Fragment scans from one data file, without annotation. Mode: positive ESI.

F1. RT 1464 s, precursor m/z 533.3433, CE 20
strong (>30%): 533.3456
weak (<5%): 130.1080 179.8667 237.8329 250.8265 330.1707 409.4911 522.1096

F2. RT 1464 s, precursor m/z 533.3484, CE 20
strong (>30%): 533.3452
weak (<5%): 89.0596 89.9411 136.9754 259.9908 273.8726 283.9300 285.9087 418.8780 434.0786

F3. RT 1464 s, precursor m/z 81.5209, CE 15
strong (>30%): 56.9650 79.0182
medium (5-30%): 70.0129
weak (<5%): 54.0341 61.0076 74.9756 79.0544

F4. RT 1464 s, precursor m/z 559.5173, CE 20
strong (>30%): 559.5178
weak (<5%): 133.0856 149.1510 162.8584 229.9230 343.2231 372.1042 446.4019 502.2808 542.9645

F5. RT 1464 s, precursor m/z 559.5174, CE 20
strong (>30%): 559.5173
weak (<5%): 73.0911 80.9478 177.1117 245.0476 343.2216 363.6837 389.3900 402.0040 443.3920

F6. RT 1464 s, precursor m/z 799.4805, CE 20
strong (>30%): 799.4805
weak (<5%): 89.0555 133.0818 177.1080 741.4739

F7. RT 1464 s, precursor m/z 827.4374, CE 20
strong (>30%): 425.2151
medium (5-30%): 85.9313 182.8867 215.2552 223.9202 242.7917 287.3191 482.9428 483.4344 638.8418

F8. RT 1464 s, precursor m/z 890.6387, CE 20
strong (>30%): 101.0599
medium (5-30%): 193.0729 260.8152 280.1958 301.7633 523.2631 696.8435 749.3911 802.6008 843.0261

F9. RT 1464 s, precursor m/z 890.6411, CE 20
strong (>30%): 101.0601
weak (<5%): 59.0493 61.0144 117.0916 130.9651 159.1021 175.0732 428.1911 540.3091 754.8238

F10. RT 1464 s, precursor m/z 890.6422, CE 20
strong (>30%): 101.0601
weak (<5%): 59.0493 89.0600 117.0914 133.0861 159.1016 175.1334 177.1130 489.8479 805.9432

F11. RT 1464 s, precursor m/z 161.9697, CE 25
strong (>30%): 105.0336 127.0185
medium (5-30%): 74.9273 90.9752 111.9683 118.9674 133.9640 134.0963 136.9535 139.0563

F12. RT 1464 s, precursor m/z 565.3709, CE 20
strong (>30%): 565.3713
weak (<5%): 341.3042

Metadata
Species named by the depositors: Homo sapiens
Data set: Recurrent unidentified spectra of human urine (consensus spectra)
